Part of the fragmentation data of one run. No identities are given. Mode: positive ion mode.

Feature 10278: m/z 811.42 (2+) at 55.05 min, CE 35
+, below 5%	308.32 / 666.97 / 722.43 / 793.37 / 1221.51
++, 5-25%	666.22 / 680.96 / 723.03 / 788.45 / 794.04 / 1066.49 / 1164.50 / 1165.54 / 1166.60 / 1222.53
+++, above 25% of base peak	680.19 / 736.73 / 737.43

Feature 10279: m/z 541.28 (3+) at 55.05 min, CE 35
+, below 5%	497.69 / 626.28
++, 5-25%	491.30 / 509.69 / 525.72 / 680.00
+++, above 25% of base peak	736.52

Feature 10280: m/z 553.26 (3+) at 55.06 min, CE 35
++, 5-25%	425.91 / 451.27 / 457.19 / 460.70 / 519.97 / 547.44 / 575.19 / 681.65 / 691.36
+++, above 25% of base peak	534.04 / 538.45 / 541.82 / 575.87 / 632.05 / 676.42 / 690.53 / 701.56 / 733.03

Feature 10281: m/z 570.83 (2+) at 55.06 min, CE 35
+, below 5%	408.44 / 449.16 / 491.96 / 505.76 / 506.46 / 562.37
++, 5-25%	482.96 / 539.48 / 542.35 / 561.55
+++, above 25% of base peak	541.55

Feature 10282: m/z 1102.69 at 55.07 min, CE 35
+, below 5%	514.03 / 875.36
++, 5-25%	339.12 / 486.25 / 487.27 / 607.55 / 608.37 / 632.75 / 647.33 / 745.95 / 892.32 / 971.47
+++, above 25% of base peak	485.31 / 648.31 / 665.34 / 666.28 / 1044.23 / 1084.53

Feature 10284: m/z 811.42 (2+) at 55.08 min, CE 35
+, below 5%	671.82 / 737.88
++, 5-25%	666.29 / 681.43 / 722.71 / 723.48 / 728.07 / 788.25 / 789.04 / 793.78 / 1065.52 / 1066.48 / 1164.66 / 1165.53 / 1166.55 / 1222.39
+++, above 25% of base peak	680.38 / 736.92

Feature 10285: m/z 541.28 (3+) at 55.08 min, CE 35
+, below 5%	497.76 / 525.62 / 626.24
++, 5-25%	491.31 / 509.75 / 680.00
+++, above 25% of base peak	736.49

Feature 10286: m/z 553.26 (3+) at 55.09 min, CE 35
++, 5-25%	426.01 / 457.02 / 460.71 / 489.84 / 532.26 / 533.46 / 538.16 / 621.91 / 681.61 / 691.37 / 732.98 / 747.02
+++, above 25% of base peak	541.86 / 575.51 / 632.09 / 676.39 / 690.42 / 701.56

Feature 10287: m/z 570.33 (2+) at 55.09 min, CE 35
+, below 5%	408.31 / 440.42 / 449.04 / 482.77 / 483.40 / 491.99 / 539.31 / 539.96 / 548.39
++, 5-25%	506.00 / 561.56
+++, above 25% of base peak	541.51

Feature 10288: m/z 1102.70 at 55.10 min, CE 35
+, below 5%	504.46 / 893.65
++, 5-25%	485.25 / 486.30 / 487.20 / 514.46 / 608.31 / 647.22 / 648.37 / 745.25 / 876.49 / 891.84 / 892.79 / 989.41 / 1044.26
+++, above 25% of base peak	665.26 / 666.26 / 1084.57

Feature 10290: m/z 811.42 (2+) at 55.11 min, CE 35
++, 5-25%	666.22 / 680.85 / 722.76 / 723.56 / 728.05 / 737.97 / 788.56 / 793.62 / 995.58 / 1066.48 / 1164.46 / 1165.46 / 1166.62 / 1221.78 / 1222.65
+++, above 25% of base peak	680.18 / 736.74 / 737.35

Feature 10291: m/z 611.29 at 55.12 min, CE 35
++, 5-25%	195.07 / 196.10 / 366.28 / 367.23 / 368.28 / 369.17 / 370.24 / 436.27 / 437.24 / 438.24 / 578.49
+++, above 25% of base peak	397.24 / 398.21 / 399.20 / 448.27 / 449.28 / 450.30 / 579.33

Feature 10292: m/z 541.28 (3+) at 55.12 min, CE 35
+, below 5%	456.30 / 482.22 / 526.16 / 626.42
++, 5-25%	491.52 / 497.95 / 509.53 / 525.41 / 679.97 / 737.38
+++, above 25% of base peak	736.54

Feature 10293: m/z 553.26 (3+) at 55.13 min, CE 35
++, 5-25%	425.89 / 451.41 / 481.05 / 527.65 / 533.63 / 542.39 / 622.31 / 632.90 / 681.65 / 691.29 / 701.61 / 747.02
+++, above 25% of base peak	541.62 / 575.47 / 632.00 / 676.45 / 690.47 / 732.96

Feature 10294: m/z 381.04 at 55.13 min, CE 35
+++, above 25% of base peak	311.96 / 312.97

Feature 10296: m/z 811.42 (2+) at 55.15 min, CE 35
+, below 5%	737.99 / 1065.55 / 1221.44
++, 5-25%	666.16 / 679.81 / 722.76 / 723.38 / 727.97 / 736.34 / 788.43 / 793.66 / 1066.48 / 1164.66 / 1165.54 / 1166.54 / 1222.46
+++, above 25% of base peak	680.45 / 737.00

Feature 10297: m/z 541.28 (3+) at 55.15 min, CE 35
+, below 5%	497.78 / 525.55 / 582.79 / 626.34 / 680.16
++, 5-25%	491.31 / 509.71
+++, above 25% of base peak	736.56

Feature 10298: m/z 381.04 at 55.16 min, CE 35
+++, above 25% of base peak	311.99 / 313.00

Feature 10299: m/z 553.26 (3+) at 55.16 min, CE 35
++, 5-25%	457.01 / 460.78 / 529.37 / 538.47 / 632.94 / 677.01 / 681.70 / 691.37 / 747.01
+++, above 25% of base peak	533.66 / 541.77 / 575.49 / 621.95 / 631.96 / 676.26 / 690.48 / 701.57 / 733.00

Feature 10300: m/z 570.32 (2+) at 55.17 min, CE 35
+, below 5%	408.18 / 449.26 / 506.42 / 539.39 / 540.03 / 548.66 / 561.98
++, 5-25%	482.98 / 491.95 / 505.76 / 561.31
+++, above 25% of base peak	541.52

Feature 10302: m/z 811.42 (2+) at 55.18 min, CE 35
+, below 5%	666.86 / 723.49 / 789.05
++, 5-25%	666.11 / 680.95 / 722.66 / 727.95 / 788.35 / 793.62 / 1065.40 / 1066.42 / 1164.45 / 1165.54 / 1221.45 / 1222.56
+++, above 25% of base peak	680.16 / 736.30 / 736.99

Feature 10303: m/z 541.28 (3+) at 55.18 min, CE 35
+, below 5%	482.13 / 492.06 / 680.66
++, 5-25%	491.29 / 497.92 / 509.55 / 525.71 / 679.80
+++, above 25% of base peak	736.64

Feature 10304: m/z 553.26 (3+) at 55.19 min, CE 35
+++, above 25% of base peak	425.93 / 457.24 / 481.14 / 527.82 / 533.60 / 538.30 / 542.16 / 575.41 / 621.62 / 631.83 / 632.59 / 676.25 / 676.91 / 681.62 / 690.30 / 691.05 / 701.38 / 733.05

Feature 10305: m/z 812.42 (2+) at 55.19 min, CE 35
++, 5-25%	666.57 / 667.41 / 723.20 / 724.03 / 729.06 / 789.28 / 789.97 / 794.55 / 1068.47 / 1165.54 / 1166.56 / 1167.61 / 1223.63 / 1224.52
+++, above 25% of base peak	680.53 / 681.41 / 737.06 / 737.94

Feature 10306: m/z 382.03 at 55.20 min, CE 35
+++, above 25% of base peak	313.91

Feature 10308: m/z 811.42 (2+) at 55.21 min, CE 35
+, below 5%	666.90 / 995.38 / 1065.46 / 1166.50 / 1221.70 / 1223.57
++, 5-25%	666.22 / 723.01 / 728.09 / 788.32 / 788.92 / 793.56 / 1066.47 / 1164.76 / 1165.56 / 1222.51
+++, above 25% of base peak	680.36 / 736.95

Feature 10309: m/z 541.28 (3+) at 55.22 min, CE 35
+, below 5%	456.09 / 582.72 / 626.30 / 737.42
++, 5-25%	491.33 / 497.87 / 509.66 / 525.48 / 680.07
+++, above 25% of base peak	736.54

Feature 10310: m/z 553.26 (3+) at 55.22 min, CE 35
++, 5-25%	460.65 / 481.28 / 519.76 / 527.91 / 538.37 / 621.99 / 681.71 / 747.01
+++, above 25% of base peak	425.97 / 457.15 / 533.71 / 541.80 / 575.47 / 631.98 / 676.44 / 690.54 / 701.59 / 733.03

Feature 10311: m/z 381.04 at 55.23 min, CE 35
+++, above 25% of base peak	311.99 / 312.97

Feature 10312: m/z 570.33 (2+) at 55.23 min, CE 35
+, below 5%	408.44 / 482.86
++, 5-25%	492.05 / 506.04 / 539.61 / 561.52
+++, above 25% of base peak	541.55

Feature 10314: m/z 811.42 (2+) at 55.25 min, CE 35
+, below 5%	666.95 / 727.69 / 793.02
++, 5-25%	666.14 / 679.77 / 722.69 / 737.40 / 788.10 / 789.00 / 793.68 / 1065.47 / 1066.48 / 1164.53 / 1165.53 / 1221.59 / 1222.50
+++, above 25% of base peak	680.50 / 736.63

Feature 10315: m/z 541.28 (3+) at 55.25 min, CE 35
+, below 5%	497.69 / 525.62 / 737.39
++, 5-25%	491.24 / 509.78 / 680.00
+++, above 25% of base peak	736.54

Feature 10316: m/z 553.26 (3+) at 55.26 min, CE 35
++, 5-25%	451.30 / 457.04 / 460.66 / 481.46 / 527.67 / 533.70 / 538.22 / 621.88 / 681.45 / 691.28 / 701.41
+++, above 25% of base peak	425.95 / 542.01 / 575.42 / 631.96 / 676.49 / 690.52 / 732.98

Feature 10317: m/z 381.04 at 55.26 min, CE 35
+++, above 25% of base peak	311.99 / 312.95

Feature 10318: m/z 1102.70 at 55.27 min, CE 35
+, below 5%	746.33
++, 5-25%	485.37 / 486.42 / 515.33 / 607.19 / 608.28 / 648.37 / 713.51 / 892.51 / 893.39 / 971.76 / 989.52 / 1044.43 / 1074.46
+++, above 25% of base peak	647.40 / 665.29 / 666.29 / 1084.59

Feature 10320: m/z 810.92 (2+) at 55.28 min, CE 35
+, below 5%	308.26 / 671.22 / 727.70 / 793.93 / 994.47 / 1066.63 / 1222.56
++, 5-25%	665.98 / 722.58 / 737.39 / 788.08 / 793.12 / 1065.51 / 1164.53 / 1165.53 / 1221.54
+++, above 25% of base peak	680.08 / 736.55

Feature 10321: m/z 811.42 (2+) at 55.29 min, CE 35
+, below 5%	723.44 / 727.74 / 737.94 / 793.14 / 995.40 / 1065.50 / 1166.51
++, 5-25%	666.31 / 722.77 / 788.30 / 788.93 / 793.91 / 1066.54 / 1164.66 / 1165.52 / 1222.53
+++, above 25% of base peak	680.32 / 736.88

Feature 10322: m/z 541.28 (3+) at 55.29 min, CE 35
+, below 5%	456.14 / 474.76 / 481.98 / 483.81 / 533.39 / 582.63 / 626.68 / 679.74 / 808.45
++, 5-25%	491.35 / 497.83 / 509.71 / 525.75 / 680.40
+++, above 25% of base peak	736.27 / 736.93

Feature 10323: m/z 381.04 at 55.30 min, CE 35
+++, above 25% of base peak	311.97 / 312.98

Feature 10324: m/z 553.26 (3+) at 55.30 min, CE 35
+++, above 25% of base peak	425.91 / 457.20 / 533.50 / 538.42 / 541.71 / 547.39 / 575.19 / 575.82 / 621.66 / 622.45 / 631.82 / 632.50 / 676.45 / 681.60 / 690.24 / 690.96 / 701.40 / 733.07

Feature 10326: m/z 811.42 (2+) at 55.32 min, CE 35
+, below 5%	789.04 / 793.19 / 1166.53
++, 5-25%	666.20 / 679.81 / 722.71 / 728.12 / 737.46 / 788.27 / 793.96 / 1065.41 / 1066.46 / 1164.55 / 1165.54 / 1221.65 / 1222.53
+++, above 25% of base peak	680.45 / 736.69

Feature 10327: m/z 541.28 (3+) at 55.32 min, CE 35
+, below 5%	497.96 / 626.31
++, 5-25%	491.43 / 509.75 / 525.64 / 680.10 / 737.36
+++, above 25% of base peak	736.54

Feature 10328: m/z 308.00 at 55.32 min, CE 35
+, below 5%	180.12 / 223.03 / 238.03
++, 5-25%	175.05 / 208.13 / 209.19 / 245.14
+++, above 25% of base peak	202.04 / 244.09 / 265.96 / 280.00

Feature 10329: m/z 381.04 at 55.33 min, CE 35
+++, above 25% of base peak	311.98 / 312.96

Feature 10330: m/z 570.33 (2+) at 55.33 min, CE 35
+, below 5%	408.42 / 506.39
++, 5-25%	483.00 / 492.06 / 505.76 / 539.59 / 561.54
+++, above 25% of base peak	541.49

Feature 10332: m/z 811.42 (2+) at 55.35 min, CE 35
+, below 5%	728.47 / 793.26 / 1065.35 / 1166.61 / 1222.66
++, 5-25%	666.22 / 666.91 / 680.88 / 723.04 / 737.98 / 788.54 / 793.91 / 1066.48 / 1164.64 / 1165.59 / 1221.97
+++, above 25% of base peak	680.22 / 736.94

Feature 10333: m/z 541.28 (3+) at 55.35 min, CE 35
+, below 5%	497.66 / 498.31 / 525.78 / 582.76
++, 5-25%	491.44 / 509.83 / 680.03 / 737.48
+++, above 25% of base peak	736.56

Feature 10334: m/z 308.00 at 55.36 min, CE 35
+, below 5%	179.99 / 216.04 / 238.03
++, 5-25%	175.11 / 208.17 / 209.10 / 245.08
+++, above 25% of base peak	202.00 / 244.05 / 266.00 / 280.04

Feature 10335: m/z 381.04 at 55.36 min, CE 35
+++, above 25% of base peak	311.99 / 313.01

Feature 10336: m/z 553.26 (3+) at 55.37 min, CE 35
++, 5-25%	425.81 / 451.40 / 457.10 / 481.49 / 489.87 / 533.60 / 538.31 / 621.71 / 622.51 / 681.59 / 701.56 / 733.16 / 747.06
+++, above 25% of base peak	541.89 / 575.48 / 631.99 / 676.51 / 690.54

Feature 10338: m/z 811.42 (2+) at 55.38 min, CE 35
+, below 5%	681.46 / 723.48 / 727.99 / 737.86 / 994.64 / 1065.46 / 1166.58
++, 5-25%	666.16 / 666.90 / 722.73 / 788.52 / 793.60 / 1066.50 / 1164.57 / 1165.47 / 1222.61
+++, above 25% of base peak	680.36 / 736.94

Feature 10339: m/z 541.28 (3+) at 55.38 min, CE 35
+, below 5%	456.70 / 475.39 / 503.86 / 525.15 / 529.53 / 574.12 / 680.58 / 808.17 / 1147.76
++, 5-25%	482.00 / 491.49 / 497.78 / 510.00 / 525.91
+++, above 25% of base peak	736.32 / 737.06

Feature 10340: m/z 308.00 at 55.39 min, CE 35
+, below 5%	180.14 / 216.17 / 238.03
++, 5-25%	175.15 / 208.09 / 209.08 / 245.16
+++, above 25% of base peak	202.06 / 244.03 / 265.96 / 280.02

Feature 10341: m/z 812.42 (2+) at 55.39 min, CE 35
++, 5-25%	666.55 / 667.41 / 723.10 / 724.00 / 728.66 / 794.64 / 1067.55 / 1165.63 / 1166.55 / 1167.57 / 1222.56 / 1223.60 / 1224.55
+++, above 25% of base peak	680.53 / 681.50 / 737.07 / 737.96 / 789.39

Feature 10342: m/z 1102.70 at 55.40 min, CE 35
+, below 5%	339.23 / 620.33 / 746.55
++, 5-25%	392.34 / 485.20 / 599.39 / 608.23 / 648.46 / 892.48 / 893.36 / 971.25 / 1074.52
+++, above 25% of base peak	486.17 / 647.55 / 665.26 / 666.29 / 1044.31 / 1084.54

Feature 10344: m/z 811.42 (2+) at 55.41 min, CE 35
+, below 5%	671.74 / 728.52
++, 5-25%	665.79 / 666.52 / 680.97 / 722.95 / 788.51 / 793.52 / 1065.38 / 1066.43 / 1164.57 / 1165.53 / 1166.50 / 1221.75 / 1222.57
+++, above 25% of base peak	680.22 / 736.75 / 737.47

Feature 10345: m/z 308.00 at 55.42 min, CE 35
+, below 5%	180.02 / 216.19 / 222.98 / 238.13
++, 5-25%	175.11 / 208.07 / 209.20 / 245.03
+++, above 25% of base peak	202.03 / 244.05 / 265.93 / 280.02

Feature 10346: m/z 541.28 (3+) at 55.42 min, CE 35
+, below 5%	525.64 / 582.88 / 626.30
++, 5-25%	491.38 / 497.72 / 509.58 / 679.99
+++, above 25% of base peak	736.50

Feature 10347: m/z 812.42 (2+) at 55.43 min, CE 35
+, below 5%	802.86 / 1066.52
++, 5-25%	666.58 / 667.54 / 680.20 / 723.05 / 723.98 / 794.64 / 1067.53 / 1165.55 / 1166.57 / 1167.52 / 1223.60 / 1224.60
+++, above 25% of base peak	681.21 / 737.09 / 737.92 / 789.37

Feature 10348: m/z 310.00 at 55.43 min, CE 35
+, below 5%	175.13 / 177.01 / 180.20 / 208.22 / 210.10 / 211.19 / 240.08 / 245.02
++, 5-25%	202.05 / 204.09 / 209.12 / 247.05
+++, above 25% of base peak	244.06 / 246.05 / 267.99 / 281.98

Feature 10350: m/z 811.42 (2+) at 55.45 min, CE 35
+, below 5%	727.73 / 1065.48 / 1066.48 / 1221.63
++, 5-25%	665.83 / 666.63 / 680.97 / 722.28 / 723.04 / 737.42 / 787.96 / 788.58 / 793.24 / 1164.50 / 1165.55 / 1222.50
+++, above 25% of base peak	680.10 / 736.67

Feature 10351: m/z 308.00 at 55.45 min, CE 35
+, below 5%	180.22 / 216.06 / 223.05 / 238.06
++, 5-25%	175.06 / 208.12 / 209.18 / 245.12
+++, above 25% of base peak	202.01 / 244.10 / 265.94 / 280.01

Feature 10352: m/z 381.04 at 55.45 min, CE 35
+++, above 25% of base peak	312.00 / 312.94

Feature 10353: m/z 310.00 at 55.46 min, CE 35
+, below 5%	175.04 / 180.13 / 203.55 / 210.12 / 211.04 / 218.08 / 240.00
++, 5-25%	177.11 / 202.03 / 204.15 / 208.20 / 209.20 / 245.25 / 247.12
+++, above 25% of base peak	244.13 / 246.05 / 267.94 / 282.04

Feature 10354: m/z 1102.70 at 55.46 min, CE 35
++, 5-25%	339.22 / 357.10 / 486.38 / 515.21 / 607.28 / 608.38 / 632.36 / 647.21 / 835.23 / 892.33 / 893.39 / 971.48 / 1044.47
+++, above 25% of base peak	485.44 / 648.18 / 665.19 / 666.30 / 1084.68

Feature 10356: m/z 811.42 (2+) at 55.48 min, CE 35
+, below 5%	727.74 / 793.96 / 994.43 / 1066.48 / 1222.54
++, 5-25%	666.11 / 680.88 / 722.65 / 737.39 / 787.83 / 788.52 / 793.15 / 1065.48 / 1164.54 / 1165.51 / 1221.55
+++, above 25% of base peak	680.09 / 736.59

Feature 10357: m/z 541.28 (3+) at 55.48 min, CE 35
+, below 5%	497.77 / 525.43 / 582.84 / 626.37 / 737.38
++, 5-25%	491.32 / 509.63 / 680.04
+++, above 25% of base peak	736.53

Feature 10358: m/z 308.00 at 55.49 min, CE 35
+, below 5%	180.07 / 223.08 / 238.05
++, 5-25%	175.10 / 208.15 / 209.12 / 245.12
+++, above 25% of base peak	202.06 / 244.07 / 266.00 / 279.98

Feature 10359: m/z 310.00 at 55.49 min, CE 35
+, below 5%	175.16 / 203.46 / 210.13 / 211.17 / 225.06 / 240.07
++, 5-25%	177.09 / 202.03 / 204.06 / 208.13 / 209.15 / 245.18 / 247.13 / 281.33
+++, above 25% of base peak	244.06 / 246.07 / 268.00 / 282.03

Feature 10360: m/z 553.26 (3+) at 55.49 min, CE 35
++, 5-25%	451.44 / 481.11 / 529.49 / 533.37 / 538.28 / 746.84
+++, above 25% of base peak	425.86 / 457.18 / 541.70 / 575.42 / 631.77 / 632.48 / 676.54 / 681.70 / 690.26 / 691.00 / 701.58 / 733.10

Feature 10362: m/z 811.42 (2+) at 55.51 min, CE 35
+, below 5%	722.34 / 789.01 / 1221.59
++, 5-25%	665.79 / 666.49 / 680.89 / 723.07 / 737.40 / 788.21 / 793.13 / 793.97 / 1065.50 / 1066.43 / 1164.54 / 1165.53 / 1222.55
+++, above 25% of base peak	680.14 / 736.65

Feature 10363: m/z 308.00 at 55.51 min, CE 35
+, below 5%	208.08 / 238.01
++, 5-25%	175.12 / 209.13 / 245.18
+++, above 25% of base peak	202.10 / 244.07 / 266.01 / 280.01

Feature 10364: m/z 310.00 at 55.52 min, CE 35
+, below 5%	175.09 / 180.30 / 210.16 / 211.17 / 218.12 / 239.97
++, 5-25%	177.12 / 202.08 / 204.00 / 208.26 / 209.24 / 245.25 / 247.15
+++, above 25% of base peak	244.11 / 246.10 / 267.95 / 281.98

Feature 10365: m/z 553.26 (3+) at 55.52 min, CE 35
++, 5-25%	425.86 / 457.08 / 460.72 / 481.12 / 533.75 / 538.46 / 621.94 / 668.07 / 676.25 / 676.98 / 681.59 / 732.78 / 746.97
+++, above 25% of base peak	541.93 / 575.46 / 632.00 / 690.50 / 701.54

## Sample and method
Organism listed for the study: Spinacia oleracea
Mass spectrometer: LTQ-FT (Thermo Fisher Scientific)
Sample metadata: organism: Spinacia oleracea; cultivar: Wasesaradaakari; tissue: leaf
Title: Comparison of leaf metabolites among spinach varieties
